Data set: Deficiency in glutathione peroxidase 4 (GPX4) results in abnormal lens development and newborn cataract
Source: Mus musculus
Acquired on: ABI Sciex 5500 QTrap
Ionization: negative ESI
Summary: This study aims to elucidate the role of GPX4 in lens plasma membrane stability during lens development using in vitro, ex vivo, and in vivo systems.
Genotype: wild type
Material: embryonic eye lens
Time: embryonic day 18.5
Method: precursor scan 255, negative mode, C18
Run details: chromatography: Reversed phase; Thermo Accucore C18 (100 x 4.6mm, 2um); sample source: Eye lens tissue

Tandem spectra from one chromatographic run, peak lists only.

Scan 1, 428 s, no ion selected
strong (over 40%): 426.90 / 419.00 / 358.64 / 325.00
medium (10 to 40%): 804.64 / 778.00 / 764.40 / 605.00 / 525.36 / 494.82 / 485.85 / 469.40 / 452.60 / 440.50 / 406.00 / 378.00 / 319.00 / 304.43

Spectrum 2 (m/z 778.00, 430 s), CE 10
strong (over 40%): 777.81 / 737.84 / 718.38 / 717.89 / 577.85 / 524.14 / 511.98 / 423.94 / 394.02 / 385.90 / 346.14 / 255.22
medium (10 to 40%): 630.10 / 462.80 / 439.92 / 373.05 / 365.91 / 338.98

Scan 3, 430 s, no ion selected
strong (over 40%): 536.88 / 423.13 / 405.71 / 386.10 / 360.21
medium (10 to 40%): 805.26 / 799.25 / 777.14 / 486.00 / 445.64 / 339.40 / 323.20 / 314.76 / 304.00
weak (up to 10%): 729.20 / 719.50 / 491.80

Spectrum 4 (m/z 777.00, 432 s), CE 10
strong (over 40%): 776.88 / 756.83 / 716.87 / 656.88 / 512.91
medium (10 to 40%): 736.85 / 676.90 / 632.93 / 612.91 / 592.92 / 572.93 / 552.89 / 532.87 / 528.91 / 468.98 / 462.98 / 418.95 / 323.09

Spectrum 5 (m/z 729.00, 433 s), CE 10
strong (over 40%): 728.90 / 711.00 / 708.92 / 628.92 / 524.89 / 504.93 / 484.86 / 404.96 / 398.95 / 384.95
medium (10 to 40%): 688.81 / 608.91 / 568.97 / 530.91 / 464.87 / 460.90 / 458.93 / 426.89

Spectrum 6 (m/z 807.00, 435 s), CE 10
strong (over 40%): 806.92 / 622.87 / 492.90
medium (10 to 40%): 786.90 / 766.89 / 760.90 / 726.95 / 642.85 / 602.97 / 566.86 / 536.80 / 522.86 / 518.89 / 443.05 / 410.91 / 333.09 / 311.42 / 255.20

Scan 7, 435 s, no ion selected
strong (over 40%): 806.09 / 778.67 / 659.93 / 644.00 / 358.75 / 315.00
medium (10 to 40%): 745.58 / 719.71 / 716.80 / 575.00 / 541.18 / 516.43 / 499.17 / 484.00 / 454.00 / 441.33 / 362.75 / 342.27

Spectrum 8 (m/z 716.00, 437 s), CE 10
strong (over 40%): 715.89 / 695.90 / 411.96
medium (10 to 40%): 675.90 / 655.89 / 635.93 / 631.92 / 615.84 / 607.97 / 549.88 / 492.02 / 471.86 / 439.94 / 438.94 / 432.02 / 425.99 / 416.00 / 339.12

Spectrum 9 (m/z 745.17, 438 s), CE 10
strong (over 40%): 744.91
medium (10 to 40%): 724.81 / 686.89 / 684.81 / 596.95 / 576.88 / 560.85 / 558.85 / 542.99 / 538.93 / 476.88 / 464.95 / 392.97 / 378.92 / 368.96 / 364.94 / 341.12 / 303.09

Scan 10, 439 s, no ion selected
strong (over 40%): 779.13 / 359.12
medium (10 to 40%): 804.60 / 686.75 / 464.75 / 461.00 / 428.00 / 424.29 / 411.00 / 367.18 / 343.71 / 339.25 / 325.00 / 318.88
weak (up to 10%): 564.29 / 404.29 / 354.85 / 322.00

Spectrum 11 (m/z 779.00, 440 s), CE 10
strong (over 40%): 718.91 / 638.90 / 618.80 / 614.91 / 594.88 / 574.97 / 564.80 / 554.85 / 518.87 / 514.85 / 490.93 / 481.06 / 464.96 / 422.90 / 402.88 / 400.85 / 311.00 / 305.20

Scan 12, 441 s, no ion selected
strong (over 40%): 804.76 / 531.46 / 512.00 / 498.90 / 482.93 / 445.20 / 358.89 / 339.21
medium (10 to 40%): 779.08 / 744.85 / 677.40 / 471.22 / 428.33 / 419.55 / 386.25 / 352.50 / 334.80 / 314.71

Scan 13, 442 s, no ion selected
strong (over 40%): 531.93 / 473.00 / 454.00 / 441.64 / 359.00 / 345.30
medium (10 to 40%): 805.89 / 791.00 / 778.40 / 718.00 / 573.25 / 553.31 / 542.17 / 507.18 / 386.40 / 320.47 / 314.76 / 301.12

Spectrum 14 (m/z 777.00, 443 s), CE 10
strong (over 40%): 776.87 / 756.88 / 572.94
medium (10 to 40%): 736.92 / 716.87 / 696.86 / 676.86 / 656.88 / 636.89 / 616.89 / 612.86 / 592.93 / 552.94 / 532.96 / 484.99 / 452.98 / 448.97 / 340.99

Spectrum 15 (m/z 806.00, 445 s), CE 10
strong (over 40%): 805.90 / 765.89 / 745.89 / 581.85 / 541.95 / 519.96 / 497.94 / 474.10
medium (10 to 40%): 725.85 / 685.90 / 661.91 / 527.95 / 479.85 / 476.05 / 466.94 / 418.01 / 376.18 / 255.24

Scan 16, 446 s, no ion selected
strong (over 40%): 778.00 / 386.50 / 367.00 / 359.00 / 320.00 / 302.00
medium (10 to 40%): 716.75 / 540.14 / 477.57 / 472.60 / 444.00 / 432.00 / 427.29 / 314.17

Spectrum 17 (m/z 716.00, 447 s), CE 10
strong (over 40%): 715.87 / 695.90 / 675.87 / 655.86 / 635.87 / 551.89 / 511.93 / 431.98 / 339.00
medium (10 to 40%): 531.89 / 491.95 / 463.95 / 451.95 / 445.87 / 400.08 / 378.92 / 316.98 / 255.26

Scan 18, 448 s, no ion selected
strong (over 40%): 777.89 / 750.00 / 525.57 / 506.00 / 423.06 / 405.30 / 373.82 / 335.31
medium (10 to 40%): 805.14 / 532.65 / 502.00 / 481.50 / 448.60 / 418.54 / 408.60 / 398.00 / 395.21 / 358.95

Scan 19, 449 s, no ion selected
strong (over 40%): 482.25 / 461.85 / 379.18 / 358.66 / 354.11 / 341.00 / 323.00 / 302.17
medium (10 to 40%): 794.43 / 779.08 / 571.29 / 492.00 / 418.94 / 407.18 / 402.40
weak (up to 10%): 546.29 / 472.71

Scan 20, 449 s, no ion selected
strong (over 40%): 515.29 / 398.42 / 373.10 / 359.24
medium (10 to 40%): 779.00 / 551.50 / 526.60 / 469.11 / 449.82 / 438.00 / 428.80 / 424.43 / 393.78 / 388.17 / 346.60 / 322.60 / 301.36
weak (up to 10%): 466.00

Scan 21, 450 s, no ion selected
strong (over 40%): 778.93 / 381.00 / 358.66 / 340.88
medium (10 to 40%): 805.71 / 797.64 / 717.44 / 487.50 / 480.44 / 437.00 / 427.85 / 404.00 / 399.36 / 369.56 / 327.45 / 300.62
weak (up to 10%): 492.50 / 393.80

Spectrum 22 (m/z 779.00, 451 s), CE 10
strong (over 40%): 778.86 / 758.85
medium (10 to 40%): 738.86 / 718.82 / 698.86 / 678.90 / 572.94 / 534.91 / 530.91 / 529.04 / 526.84 / 472.96 / 470.90 / 466.85 / 456.90 / 330.91 / 322.90 / 255.20

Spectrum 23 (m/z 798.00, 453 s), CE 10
strong (over 40%): 797.80 / 779.92 / 737.83 / 717.97 / 677.89 / 653.80
medium (10 to 40%): 757.81 / 615.96 / 571.92 / 549.86 / 501.92 / 487.10 / 458.87 / 417.89 / 380.85 / 379.06 / 308.95 / 300.06

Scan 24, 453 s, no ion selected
strong (over 40%): 419.00 / 359.50
medium (10 to 40%): 806.33 / 767.33 / 399.80 / 339.00 / 328.00 / 322.93 / 301.58
weak (up to 10%): 779.24 / 511.15 / 486.29 / 318.00 / 314.80 / 305.50

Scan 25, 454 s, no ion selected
strong (over 40%): 593.00 / 387.24 / 381.27 / 351.00
medium (10 to 40%): 778.29 / 718.67 / 478.69 / 436.75 / 430.62 / 407.00 / 359.12 / 301.75
weak (up to 10%): 610.64 / 576.60 / 487.29 / 418.71

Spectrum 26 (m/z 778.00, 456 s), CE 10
strong (over 40%): 777.81 / 734.00 / 599.82 / 573.90 / 480.21 / 391.90 / 255.24
medium (10 to 40%): 778.27 / 718.36 / 537.84 / 527.85 / 457.89 / 435.89 / 394.85 / 389.00 / 380.98 / 342.09 / 304.94

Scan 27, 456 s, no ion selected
strong (over 40%): 358.40
medium (10 to 40%): 778.44 / 717.20 / 445.50 / 385.00 / 369.12 / 339.18 / 320.88 / 301.43
weak (up to 10%): 653.00 / 532.50 / 508.60 / 342.56 / 335.20 / 314.00

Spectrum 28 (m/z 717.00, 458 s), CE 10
strong (over 40%): 716.87 / 696.85 / 492.90
medium (10 to 40%): 676.86 / 656.91 / 616.94 / 552.87 / 530.89 / 512.91 / 510.91 / 490.98 / 472.94 / 452.95 / 428.93 / 394.95 / 392.89 / 323.01 / 307.05

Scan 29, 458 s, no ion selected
strong (over 40%): 805.00 / 719.68
medium (10 to 40%): 779.21 / 579.25 / 481.57 / 397.29 / 385.18 / 359.62 / 324.57 / 301.30
weak (up to 10%): 820.50 / 716.75 / 540.36 / 489.00 / 476.00 / 432.60 / 424.00 / 393.55

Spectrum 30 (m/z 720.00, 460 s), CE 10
strong (over 40%): 719.89 / 679.86 / 447.87 / 402.90
medium (10 to 40%): 699.86 / 639.85 / 619.90 / 515.95 / 475.97 / 459.94 / 449.92 / 422.91 / 395.97 / 382.91 / 376.99 / 362.15 / 343.00 / 340.97

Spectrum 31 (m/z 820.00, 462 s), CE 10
strong (over 40%): 819.83 / 779.86 / 759.90 / 719.89 / 699.86 / 695.80 / 615.86 / 605.93 / 571.85 / 555.94 / 507.92 / 507.01 / 489.94 / 476.98 / 474.14 / 473.35 / 318.98 / 307.00

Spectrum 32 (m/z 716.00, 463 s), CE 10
strong (over 40%): 715.88 / 695.90 / 655.95 / 492.02
medium (10 to 40%): 716.15 / 697.92 / 675.91 / 635.89 / 595.91 / 543.09 / 531.85 / 503.91 / 429.98 / 362.94 / 354.97 / 354.09 / 348.05 / 172.14

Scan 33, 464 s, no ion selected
strong (over 40%): 779.24 / 532.00 / 441.29 / 358.56
medium (10 to 40%): 488.71 / 470.17 / 433.12 / 425.76 / 399.08 / 390.29 / 341.57 / 338.70 / 322.67 / 314.76 / 302.50
weak (up to 10%): 545.85 / 525.64 / 386.00

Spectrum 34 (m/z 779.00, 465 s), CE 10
strong (over 40%): 778.87 / 758.94 / 738.88 / 718.85 / 699.01 / 614.74 / 574.93 / 567.02 / 554.91 / 514.90 / 474.93 / 460.90 / 255.23
medium (10 to 40%): 550.80 / 530.94 / 416.96 / 404.94 / 304.94

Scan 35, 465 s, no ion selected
strong (over 40%): 805.00 / 778.44 / 647.85 / 383.75 / 376.00 / 358.90 / 321.80 / 301.92
medium (10 to 40%): 744.38 / 426.60 / 405.80 / 399.44 / 362.00 / 351.20 / 344.60
weak (up to 10%): 587.29

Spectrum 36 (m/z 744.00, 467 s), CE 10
strong (over 40%): 743.90 / 683.95 / 479.82 / 451.99 / 324.99
medium (10 to 40%): 723.84 / 703.86 / 623.90 / 539.91 / 499.91 / 489.86 / 473.86 / 455.91 / 424.95 / 418.80 / 358.98 / 350.10 / 159.08

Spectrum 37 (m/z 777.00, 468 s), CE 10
strong (over 40%): 776.89 / 696.85 / 636.91 / 592.87 / 590.89 / 552.87
medium (10 to 40%): 756.86 / 716.81 / 632.89 / 612.94 / 588.84 / 572.86 / 513.03 / 492.91 / 472.95 / 456.92 / 422.96 / 306.98

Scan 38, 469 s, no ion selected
strong (over 40%): 779.32 / 358.94 / 351.29 / 321.70 / 301.16
medium (10 to 40%): 803.50 / 788.78 / 534.00 / 511.83 / 492.60 / 488.00 / 445.57 / 434.86 / 427.00 / 393.29 / 384.64 / 341.92
weak (up to 10%): 402.50

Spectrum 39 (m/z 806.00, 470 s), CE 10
strong (over 40%): 805.86 / 745.91 / 521.95
medium (10 to 40%): 785.98 / 765.86 / 725.85 / 645.92 / 639.99 / 533.91 / 517.91 / 516.10 / 475.94 / 462.88 / 450.95 / 428.89 / 408.00 / 356.93 / 347.95

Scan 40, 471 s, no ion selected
strong (over 40%): 511.66 / 301.14
medium (10 to 40%): 445.86 / 435.96 / 393.24 / 358.61 / 351.12 / 323.07
weak (up to 10%): 805.00 / 719.00 / 661.05 / 631.67 / 598.88 / 492.70 / 458.67 / 409.00 / 403.18 / 388.88

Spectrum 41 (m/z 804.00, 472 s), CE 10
strong (over 40%): 744.43 / 325.45
medium (10 to 40%): 803.88 / 579.89 / 575.85 / 557.95 / 539.89 / 489.93 / 487.90 / 480.17 / 438.06 / 428.92 / 422.93 / 410.91 / 391.00 / 331.99 / 281.24 / 255.24

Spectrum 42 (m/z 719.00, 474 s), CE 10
strong (over 40%): 718.86 / 698.88 / 658.89 / 514.91 / 474.91
medium (10 to 40%): 678.86 / 638.87 / 618.85 / 554.89 / 534.90 / 532.90 / 494.89 / 492.90 / 470.95 / 454.92 / 450.94 / 406.94 / 366.96

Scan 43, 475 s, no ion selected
strong (over 40%): 613.87 / 537.67 / 511.61 / 393.00 / 301.16
medium (10 to 40%): 778.95 / 422.33 / 351.03 / 322.71
weak (up to 10%): 805.55 / 793.00 / 688.12 / 660.20 / 580.67 / 532.00 / 405.15 / 358.41 / 342.79

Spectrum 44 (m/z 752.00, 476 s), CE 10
strong (over 40%): 751.91 / 631.93 / 507.95 / 444.02
medium (10 to 40%): 731.92 / 691.84 / 651.93 / 591.87 / 567.85 / 547.86 / 545.90 / 519.90 / 518.95 / 499.86 / 475.99 / 415.03 / 394.94 / 326.01

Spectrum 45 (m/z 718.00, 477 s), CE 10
strong (over 40%): 717.88 / 697.87 / 638.08 / 617.94 / 577.86 / 509.98 / 493.98 / 453.90 / 447.97 / 440.91 / 383.95 / 380.98 / 325.92
medium (10 to 40%): 677.80 / 657.86 / 631.89 / 400.93 / 319.05

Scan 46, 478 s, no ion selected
strong (over 40%): 804.95 / 778.45 / 718.87 / 533.00 / 500.00 / 469.08 / 406.75 / 355.00 / 340.63 / 322.85 / 301.31
medium (10 to 40%): 481.25 / 462.50 / 434.86 / 399.12 / 384.60 / 375.67 / 312.60

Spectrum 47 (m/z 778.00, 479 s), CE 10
strong (over 40%): 777.89 / 757.88 / 718.39 / 633.88 / 491.86 / 480.30 / 440.82 / 423.90 / 421.00 / 391.04 / 300.05 / 255.26
medium (10 to 40%): 617.89 / 575.90 / 539.90 / 527.90 / 371.89 / 357.96

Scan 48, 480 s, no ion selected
strong (over 40%): 805.10 / 778.70 / 585.00 / 531.33 / 399.00 / 352.50 / 339.10
medium (10 to 40%): 786.18 / 742.00 / 721.40 / 715.64 / 664.80 / 603.00 / 535.80 / 445.00 / 405.73 / 393.40 / 362.85

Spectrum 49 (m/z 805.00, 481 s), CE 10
strong (over 40%): 804.85 / 784.96 / 640.89 / 620.94 / 618.86 / 598.92 / 550.89 / 540.90 / 406.95 / 331.08
medium (10 to 40%): 745.38 / 724.85 / 664.86 / 600.93 / 512.88 / 458.90 / 312.97 / 281.24

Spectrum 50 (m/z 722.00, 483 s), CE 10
strong (over 40%): 722.00 / 721.80 / 701.86 / 681.95 / 661.93 / 621.93 / 595.83 / 578.01 / 522.04 / 517.99 / 479.96 / 477.96 / 453.96 / 451.94 / 408.79 / 384.98 / 371.99 / 364.98

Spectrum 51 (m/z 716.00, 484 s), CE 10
strong (over 40%): 715.81 / 655.91 / 635.91
medium (10 to 40%): 695.85 / 675.92 / 670.26 / 615.99 / 595.89 / 571.94 / 531.90 / 530.55 / 471.92 / 465.95 / 463.91 / 427.85 / 418.93 / 375.98 / 338.93

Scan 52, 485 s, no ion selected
strong (over 40%): 778.88 / 540.00 / 475.00 / 358.81 / 315.31 / 301.14
medium (10 to 40%): 718.36 / 531.92 / 463.00 / 454.00 / 452.00 / 419.50 / 387.00 / 371.40 / 324.50 / 318.69
weak (up to 10%): 378.80 / 339.00

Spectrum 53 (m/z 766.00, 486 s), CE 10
strong (over 40%): 766.38 / 765.84 / 747.96 / 645.86 / 565.52 / 541.93 / 521.89
medium (10 to 40%): 668.05 / 665.88 / 582.01 / 563.55 / 551.87 / 514.70 / 465.87 / 370.95 / 347.00 / 328.35 / 315.84

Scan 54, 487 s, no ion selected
strong (over 40%): 805.07 / 778.79 / 398.93 / 381.42 / 358.90
medium (10 to 40%): 704.60 / 638.75 / 571.82 / 540.00 / 531.00 / 490.75 / 465.57 / 427.87 / 406.60 / 393.00 / 368.00 / 338.55 / 301.70

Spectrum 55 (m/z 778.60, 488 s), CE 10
strong (over 40%): 778.88 / 718.34 / 514.89 / 255.20
medium (10 to 40%): 718.82 / 698.87 / 674.91 / 654.89 / 554.83 / 506.81 / 494.87 / 480.20 / 478.95 / 454.86 / 450.89 / 447.00 / 426.90 / 349.01

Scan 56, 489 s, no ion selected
strong (over 40%): 807.00 / 614.00 / 597.65 / 541.00 / 419.12 / 358.46 / 322.22
medium (10 to 40%): 837.91 / 778.86 / 718.45 / 636.50 / 499.40 / 446.64 / 402.00 / 371.00 / 339.40 / 315.40 / 302.00

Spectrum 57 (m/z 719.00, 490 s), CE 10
strong (over 40%): 718.85 / 698.90 / 554.90 / 510.90
medium (10 to 40%): 678.85 / 658.89 / 618.90 / 609.10 / 598.84 / 534.85 / 514.93 / 494.91 / 490.91 / 466.87 / 446.95 / 410.93 / 386.93 / 352.92

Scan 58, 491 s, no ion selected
strong (over 40%): 779.00 / 597.72 / 539.00 / 507.30 / 428.90 / 398.38 / 339.60 / 301.25
medium (10 to 40%): 806.00 / 719.64 / 660.57 / 520.57 / 462.48 / 444.75 / 390.80 / 386.90 / 358.94 / 318.50

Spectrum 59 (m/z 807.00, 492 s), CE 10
strong (over 40%): 806.90 / 630.95 / 622.94 / 562.87 / 538.89 / 534.92 / 478.92
medium (10 to 40%): 786.85 / 746.79 / 726.86 / 686.88 / 646.95 / 642.95 / 602.88 / 516.95 / 472.94 / 447.85 / 420.89

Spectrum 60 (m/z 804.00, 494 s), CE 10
strong (over 40%): 803.83 / 744.37 / 255.24
medium (10 to 40%): 783.93 / 743.90 / 703.88 / 683.93 / 619.87 / 559.99 / 556.13 / 519.99 / 506.20 / 499.93 / 483.99 / 480.22 / 473.94 / 306.02 / 281.26
